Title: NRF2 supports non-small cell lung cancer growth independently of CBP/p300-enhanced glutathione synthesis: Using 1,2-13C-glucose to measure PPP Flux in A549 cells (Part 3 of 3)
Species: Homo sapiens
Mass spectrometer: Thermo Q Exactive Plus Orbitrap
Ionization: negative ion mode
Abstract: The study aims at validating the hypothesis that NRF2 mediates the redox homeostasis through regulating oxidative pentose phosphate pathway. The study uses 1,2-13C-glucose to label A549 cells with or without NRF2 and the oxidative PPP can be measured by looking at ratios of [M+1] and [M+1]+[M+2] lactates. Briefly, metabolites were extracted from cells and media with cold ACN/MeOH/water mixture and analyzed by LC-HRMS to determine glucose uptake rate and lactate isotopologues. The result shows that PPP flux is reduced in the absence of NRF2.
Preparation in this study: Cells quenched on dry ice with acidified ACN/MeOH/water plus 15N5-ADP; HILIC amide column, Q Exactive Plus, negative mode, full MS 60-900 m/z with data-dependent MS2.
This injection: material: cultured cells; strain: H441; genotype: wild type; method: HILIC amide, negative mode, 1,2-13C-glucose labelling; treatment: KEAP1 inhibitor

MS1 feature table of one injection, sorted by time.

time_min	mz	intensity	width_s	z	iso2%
4.79	117.009	5.2e5	2	-	-
4.79	377.066	5.1e5	3	-	-
4.79	665.615	4.6e5	1	-	-
4.79	548.081	4.0e5	2	-	-
4.79	133.064	3.9e5	2	-	-
4.79	189.051	3.9e5	2	-	-
4.79	60.007	3.3e5	2	-	-
4.79	470.136	2.9e5	5	-	-
4.80	543.064	4.2e6	2	-	-
4.80	302.056	3.5e6	2	1	-
4.80	89.023	3.4e6	8	-	-
4.80	149.008	2.2e6	4	1	-
4.80	196.054	2.1e6	3	-	-
4.80	398.026	2.0e6	2	1	-
4.80	91.030	1.3e6	3	-	-
4.80	165.040	1.3e6	3	-	-
4.80	304.062	1.3e6	2	1	-
4.80	147.029	7.0e5	4	-	-
4.80	400.033	6.6e5	2	-	-
4.80	664.611	6.0e5	1	-	-
4.80	163.024	4.9e5	4	-	-
4.80	295.035	4.9e5	2	-	-
4.80	181.044	3.5e5	4	-	-
4.80	314.880	3.3e5	2	-	-
4.80	422.088	3.2e5	2	-	-
4.80	662.604	3.1e5	1	-	-
4.80	135.029	2.5e6	3	1	12
4.80	166.043	1.4e6	3	-	-
4.80	353.030	8.2e5	5	-	-
4.80	199.001	7.0e5	5	-	-
4.80	133.008	6.1e5	2	-	-
4.80	167.046	3.9e5	2	-	-
4.81	134.046	2.7e6	18	1	-
4.81	232.031	1.2e6	2	1	26
4.81	233.078	7.0e5	4	-	-
4.81	263.027	3.2e5	2	-	-
4.81	352.046	1.2e6	2	-	-
4.81	415.077	9.1e5	2	-	-
4.81	117.009	7.8e5	1	-	-
4.81	308.056	4.5e5	3	-	-
4.81	231.027	3.7e5	3	-	-
4.81	179.019	3.5e5	4	-	-
4.81	268.916	3.2e5	3	-	-
4.81	168.042	3.1e5	4	-	-
4.81	616.151	3.1e5	2	-	-
4.81	121.040	3.1e5	4	-	-
4.82	114.932	2.2e6	2	-	-
4.82	113.935	4.5e5	2	-	-
4.82	431.044	3.8e5	2	-	-
4.82	131.034	3.0e5	6	-	-
4.82	322.045	1.1e6	3	1	22
4.82	388.066	9.8e5	2	1	-
4.82	613.140	7.2e5	2	1	-
4.82	615.147	4.8e5	2	-	-
4.83	566.124	2.2e6	3	1	14
4.83	535.038	1.3e6	2	1	-
4.83	537.044	9.7e5	2	1	28
4.83	133.008	6.5e5	2	-	-
4.83	127.000	4.0e6	1	-	-
4.83	282.558	1.5e6	3	2	-
4.83	196.074	8.4e5	4	-	-
4.83	390.072	4.0e5	2	-	-
4.83	283.562	3.0e5	2	-	-
4.84	196.894	4.1e6	4	-	-
4.84	337.035	1.5e6	3	1	8
4.84	388.055	3.0e5	2	-	-
4.84	191.019	2.7e6	5	-	-
4.84	117.018	1.3e6	6	1	10
4.84	178.884	7.4e5	4	-	-
4.84	307.115	7.3e5	3	1	-
4.84	160.911	5.5e5	16	-	-
4.84	252.952	5.3e5	2	-	-
4.84	87.008	3.9e5	8	-	-
4.84	326.980	3.6e5	2	-	-
4.84	138.970	3.4e5	4	-	-
4.84	225.099	3.4e5	3	-	-
4.85	127.000	4.0e6	3	-	-
4.85	89.023	3.7e6	3	-	-
4.85	325.035	2.6e6	2	1	12
4.85	303.084	2.1e6	2	1	23
4.85	61.987	1.8e6	15	-	-
4.85	91.030	1.5e6	2	-	-
4.85	254.900	1.0e6	2	-	-
4.85	312.964	8.3e5	2	-	-
4.85	133.064	6.9e5	2	-	-
4.85	223.020	5.9e5	4	-	-
4.85	235.056	5.0e5	2	-	-
4.85	310.957	4.7e5	2	-	-
4.85	197.894	4.6e5	3	-	-
4.85	314.971	4.5e5	2	-	-
4.85	254.959	3.6e5	2	-	-
4.85	336.888	3.5e5	4	-	-
4.85	142.019	1.7e6	7	-	-
4.85	256.907	8.6e5	2	-	-
4.85	114.935	8.5e5	7	-	-
4.85	225.008	7.1e5	2	-	-
4.85	133.009	6.6e5	2	-	-
4.85	265.043	6.5e5	2	-	-
4.86	88.039	2.7e6	7	-	-
4.86	193.026	1.0e6	5	-	-
4.86	117.009	9.1e5	4	-	-
4.86	133.008	7.5e5	5	-	-
4.86	342.975	6.9e5	2	-	-
4.86	547.122	6.5e5	2	1	22
4.86	487.100	6.0e5	2	1	-
4.86	340.968	4.6e5	2	-	-
4.86	286.918	3.4e5	2	-	-
4.86	344.982	3.3e5	2	-	-
4.86	585.078	3.1e5	2	-	-
4.86	158.911	5.8e5	16	-	-
4.86	284.911	5.5e5	2	-	-
4.86	291.971	4.1e5	2	-	-
4.86	372.986	3.5e5	1	-	-
4.87	324.964	2.0e6	2	1	-
4.87	354.975	1.9e6	1	1	-
4.87	352.968	1.6e6	1	-	-
4.87	268.907	1.3e6	2	-	-
4.87	322.958	9.8e5	2	-	-
4.87	326.971	9.0e5	2	-	-
4.87	501.042	7.8e5	1	-	-
4.87	503.048	7.6e5	1	-	-
4.87	356.981	7.1e5	1	-	-
4.87	210.991	5.8e5	3	-	-
4.87	115.039	5.1e5	21	-	-
4.87	246.941	4.4e5	1	-	-
4.87	519.052	4.4e5	2	-	-
4.87	415.063	4.1e5	2	-	-
4.87	521.059	4.0e5	2	-	-
4.87	336.964	4.3e6	2	1	-
4.87	334.958	2.7e6	2	1	-
4.87	338.971	1.7e6	2	1	-
4.87	148.964	9.8e5	3	-	-
4.87	150.970	7.3e5	3	-	-
4.87	244.952	4.0e5	3	-	-
4.87	63.118	3.3e5	1	-	-
4.88	71.013	9.6e5	6	-	-
4.88	459.057	5.5e5	2	-	-
4.88	63.230	3.2e5	2	-	-
4.88	282.953	4.7e6	3	1	3
4.88	284.960	4.0e6	3	-	-
4.88	89.023	3.4e6	2	-	-
4.88	252.942	2.8e6	3	1	-
4.88	254.949	2.8e6	3	-	-
4.88	431.027	8.3e5	2	-	-
4.88	457.050	6.9e5	2	1	-
4.88	590.040	5.3e5	3	-	-
4.88	271.046	3.4e5	3	-	-
4.89	289.068	4.7e6	2	1	4
4.89	571.068	4.6e6	3	1	18
4.89	271.057	2.3e6	2	1	-
4.89	566.052	1.9e6	3	-	-
4.89	212.971	8.9e5	2	-	-
4.89	589.037	8.0e5	3	-	-
4.89	63.007	7.7e5	3	-	-
4.89	216.919	6.3e5	3	-	-
4.89	225.004	6.3e5	3	-	-
4.89	63.119	4.8e5	2	-	-
4.89	178.921	4.5e5	2	-	-
4.89	591.044	4.5e5	3	-	-
4.89	169.984	3.8e5	3	-	-
4.89	592.047	3.2e5	3	-	-
4.89	261.020	2.8e6	2	1	12
4.89	97.958	1.5e6	2	-	-
4.89	196.931	8.8e5	2	-	-
4.89	216.909	5.7e5	2	-	-
4.89	79.956	5.3e5	2	-	-
4.89	178.962	4.6e5	2	-	-
4.89	402.995	3.5e5	3	-	-
4.89	219.062	3.1e5	2	-	-
4.90	196.923	4.6e6	2	-	-
4.90	565.048	1.6e6	3	-	-
4.90	91.030	1.5e6	3	-	-
4.90	195.926	8.8e5	2	-	-
4.90	445.053	2.4e6	2	1	18
4.90	174.937	1.3e6	2	-	-
4.90	246.959	3.2e5	3	-	-
4.90	116.042	3.0e5	13	-	-
4.90	449.067	3.0e5	2	-	-
4.91	358.997	3.3e6	2	1	6
4.91	259.022	2.9e6	4	1	-
4.91	356.990	1.9e6	2	1	9
4.91	117.009	8.0e5	1	-	-
4.91	196.885	5.8e5	3	-	-
4.91	428.029	5.4e5	7	-	-
4.91	280.104	5.2e5	3	-	-
4.91	158.938	4.3e5	16	-	-
4.91	268.965	3.7e5	3	-	-
4.91	295.025	6.7e5	3	-	-
4.91	296.969	5.8e5	3	-	-
4.91	163.051	3.5e5	4	-	-
4.91	125.899	3.3e5	4	-	-
4.91	306.998	2.9e5	2	-	-
4.92	89.023	3.8e6	2	-	-
4.92	212.979	1.1e6	16	-	-
4.92	91.030	1.5e6	1	-	-
4.92	203.067	1.0e6	2	-	-
4.92	133.008	8.1e5	2	-	-
4.92	184.037	4.7e5	2	-	-
4.93	101.023	7.8e5	54	-	-
4.93	292.043	4.5e5	3	-	-
4.93	266.020	4.4e5	3	-	-
4.93	231.014	3.6e5	2	-	-
4.93	218.030	3.0e5	2	-	-
4.93	209.009	1.9e6	2	1	-
4.93	291.040	1.3e6	2	-	-
4.93	165.019	8.9e5	4	1	-
4.93	297.004	6.4e5	2	-	-
4.93	233.030	3.9e5	5	-	-
4.93	155.030	3.3e5	3	-	-
4.94	236.023	2.7e6	2	1	5
4.94	237.007	1.3e6	2	1	-
4.94	359.006	6.6e5	3	-	-
4.94	250.046	4.1e5	3	-	-
4.94	145.013	3.7e5	4	-	-
4.94	430.036	3.5e5	5	-	-
4.94	294.050	3.1e5	2	-	-
4.94	142.019	1.4e6	10	-	-
4.94	123.901	9.5e5	23	-	-
4.94	125.899	3.7e5	3	-	-
4.95	127.000	3.6e6	6	-	-
4.95	337.083	2.0e6	2	1	8
4.95	130.086	1.4e6	28	-	-
4.95	252.004	7.9e5	3	-	-
4.95	236.030	5.9e5	3	-	-
4.95	155.009	3.7e5	2	-	-
4.95	376.044	3.0e5	2	-	-
4.95	591.086	2.9e5	2	-	-
4.95	114.935	1.1e6	2	-	-
4.95	71.013	1.0e6	6	-	-
4.95	304.061	3.4e5	2	-	-
4.96	91.030	1.5e6	3	-	-
4.96	146.045	9.9e5	1	-	-
4.96	112.050	5.2e5	37	-	-
4.96	112.984	4.5e5	10	-	-
4.96	273.987	3.5e5	3	-	-
4.96	88.039	2.6e6	4	-	-
4.96	147.029	1.9e6	4	1	-
4.96	209.030	1.3e6	8	-	-
4.96	118.997	6.8e5	3	-	-
4.96	129.018	5.0e5	4	-	-
4.96	116.933	4.6e5	15	-	-
4.97	89.023	3.9e6	2	-	-
4.97	114.055	1.7e6	38	-	-
4.97	204.033	3.2e5	3	-	-
4.97	334.126	9.2e5	3	1	-
4.97	84.950	4.2e5	15	-	-
4.97	175.024	3.9e5	5	-	-
4.98	146.045	3.2e6	2	1	-
4.98	288.084	4.5e5	3	-	-
4.98	145.061	3.0e5	2	-	-
4.98	190.035	8.8e5	2	-	-
4.98	102.055	4.5e5	7	-	-
4.98	248.023	4.5e5	5	-	-
4.98	211.005	4.0e5	3	-	-
4.99	275.089	1.4e6	2	-	-
4.99	128.034	5.2e5	3	-	-
4.99	125.899	3.4e5	3	-	-
4.99	581.087	3.3e5	3	-	-
4.99	259.971	3.0e5	2	-	-
5.00	289.033	4.7e6	2	1	-
5.00	291.040	2.5e6	3	1	27
5.00	91.030	1.5e6	2	-	-
5.00	132.029	1.3e6	3	-	-
5.00	237.988	5.9e5	3	-	-
5.00	94.979	5.1e5	19	-	-
5.00	222.015	4.9e5	3	-	-
5.00	88.987	2.9e6	2	-	-
5.00	133.009	8.8e5	6	-	-
5.00	204.014	8.2e5	2	-	-
5.00	114.935	7.9e5	1	-	-
5.00	403.999	4.4e5	4	-	-
5.00	406.062	4.8e5	3	-	-
5.00	557.090	4.1e5	2	1	-
5.01	184.985	3.5e6	4	-	-
5.01	186.992	2.7e6	4	1	-
5.01	210.991	1.1e6	2	-	-
5.01	203.014	1.0e6	3	-	-
5.01	224.971	9.8e5	4	-	-
5.01	239.982	9.0e5	2	-	-
5.01	555.083	8.5e5	2	1	-
5.01	399.064	7.5e5	3	-	-
5.01	149.008	7.0e5	14	-	-
5.01	402.995	7.0e5	5	-	-
5.01	423.032	6.0e5	2	-	-
5.01	421.025	5.7e5	2	-	-
5.01	287.025	4.8e5	3	-	-
5.01	167.996	4.6e5	2	-	-
5.01	343.020	3.0e5	2	-	-
5.01	264.039	4.9e6	3	-	-
5.01	261.029	4.5e6	3	1	9
5.01	364.968	2.3e6	3	1	-
5.01	96.959	2.0e6	2	-	-
5.01	451.036	1.5e6	2	1	-
5.01	530.089	1.2e6	2	-	-
5.01	347.046	1.2e6	3	-	-
5.01	453.043	1.1e6	2	-	-
5.01	527.080	1.1e6	2	-	-
5.01	363.010	7.1e5	2	-	-
5.01	322.054	7.1e5	3	-	-
5.01	553.075	5.9e5	2	-	-
5.01	259.023	5.2e5	3	-	-
5.01	362.016	4.6e5	2	-	-
5.01	162.968	3.8e5	3	-	-
5.01	95.980	3.2e5	1	-	-
5.01	359.006	3.0e5	3	-	-
5.02	284.911	3.4e5	4	-	-
5.02	355.038	3.1e5	3	-	-
5.02	91.030	1.4e6	2	-	-
5.02	198.955	1.2e6	2	-	-
5.02	154.965	8.0e5	2	-	-
5.03	133.064	6.4e5	4	-	-
5.03	89.023	3.4e6	1	-	-
5.03	385.002	6.3e5	3	-	-
5.03	105.037	4.8e5	6	-	-
5.04	261.073	2.5e6	3	1	8
5.04	610.114	5.8e5	2	1	14
5.04	194.905	3.8e5	8	-	-
5.04	129.055	3.7e5	30	-	-
5.04	127.000	3.1e6	4	-	-
5.04	155.001	2.8e6	18	-	-
5.04	82.953	9.4e5	15	-	-
5.04	116.927	8.6e5	17	-	-
5.04	132.963	7.2e5	1	-	-
5.04	304.553	6.1e5	2	2	-
5.05	119.016	9.5e5	3	-	-
5.05	89.023	3.7e6	1	-	-
5.05	133.017	2.2e6	6	-	-
5.06	113.034	8.4e5	3	-	-
5.06	448.109	3.2e5	2	-	-
5.06	229.046	5.1e6	3	1	8
5.06	135.029	1.7e6	2	1	-
5.06	323.078	3.6e5	3	-	-
5.07	319.044	1.2e6	3	1	24
5.07	196.976	1.2e6	3	-	-
5.08	72.992	1.1e6	4	-	-
5.08	154.061	9.4e5	4	-	-
5.08	304.079	4.1e5	2	-	-
5.08	218.035	3.7e5	5	-	-
5.08	195.050	2.8e6	5	-	-
5.08	71.013	2.4e6	4	1	8
5.08	135.029	2.3e6	1	1	39
5.08	91.030	1.8e6	3	-	-
5.08	132.029	1.3e6	4	1	-
5.08	428.029	9.9e5	6	-	-
5.08	463.102	7.2e5	4	-	-
5.08	429.033	6.6e5	5	-	-
5.08	324.083	6.5e5	6	-	-
5.08	243.077	5.6e5	4	-	-
5.08	351.109	4.0e5	3	-	-
5.09	435.557	2.5e6	3	2	-
5.09	344.024	2.3e6	3	2	-
5.09	225.064	1.9e6	3	-	-
5.09	306.077	1.8e6	4	1	-
5.09	508.999	1.4e6	8	-	-
5.09	411.131	1.3e6	3	1	-
5.09	527.090	1.1e6	3	2	-
5.09	594.197	9.7e5	2	1	-
5.09	196.054	9.7e5	4	-	-
5.09	791.279	7.7e5	2	1	-
5.09	169.039	6.1e5	3	-	-
5.09	60.520	4.8e5	4	-	-
5.09	507.149	4.7e5	4	-	-
5.09	690.058	4.7e5	5	1	43
5.09	689.055	4.7e5	4	-	-
5.09	646.169	4.6e5	4	-	-
5.09	122.984	4.5e6	4	-	-
5.09	426.023	2.6e6	6	-	-
5.09	427.026	1.5e6	6	-	-
5.09	262.025	1.2e6	5	-	-
5.09	437.563	9.1e5	3	2	-
5.09	165.040	8.7e5	4	-	-
5.09	289.116	8.5e5	2	-	-
5.09	618.624	5.8e5	3	2	-
5.09	229.031	5.2e5	7	1	-
5.09	239.016	4.0e5	3	-	-
5.09	202.951	3.6e5	5	-	-
5.10	166.043	1.1e6	4	-	-
5.10	345.027	8.8e5	4	2	-
5.10	346.031	7.0e5	3	-	-
5.10	90.027	5.2e5	5	-	-
5.10	529.096	3.8e5	2	-	-
5.11	61.017	4.4e6	3	-	-
5.11	290.556	6.5e5	3	-	-
5.11	430.036	5.5e5	6	-	-
5.11	505.989	4.6e6	8	-	-
5.11	259.023	1.6e6	2	-	-
5.11	510.002	1.2e6	7	1	-
5.11	273.002	1.1e6	2	-	-
5.12	506.992	3.1e6	8	-	-
5.12	98.024	3.1e5	7	-	-
5.12	275.009	4.4e5	2	-	-
5.13	91.030	1.5e6	3	-	-
5.13	320.063	1.3e6	3	1	18
5.13	382.550	8.5e5	2	2	-
5.13	473.080	8.4e5	2	2	-
5.13	302.052	7.4e5	3	-	-
5.13	383.553	4.0e5	2	2	-
5.13	380.543	2.1e6	2	2	-
5.13	381.547	2.1e6	2	2	-
5.13	507.995	2.0e6	8	-	-
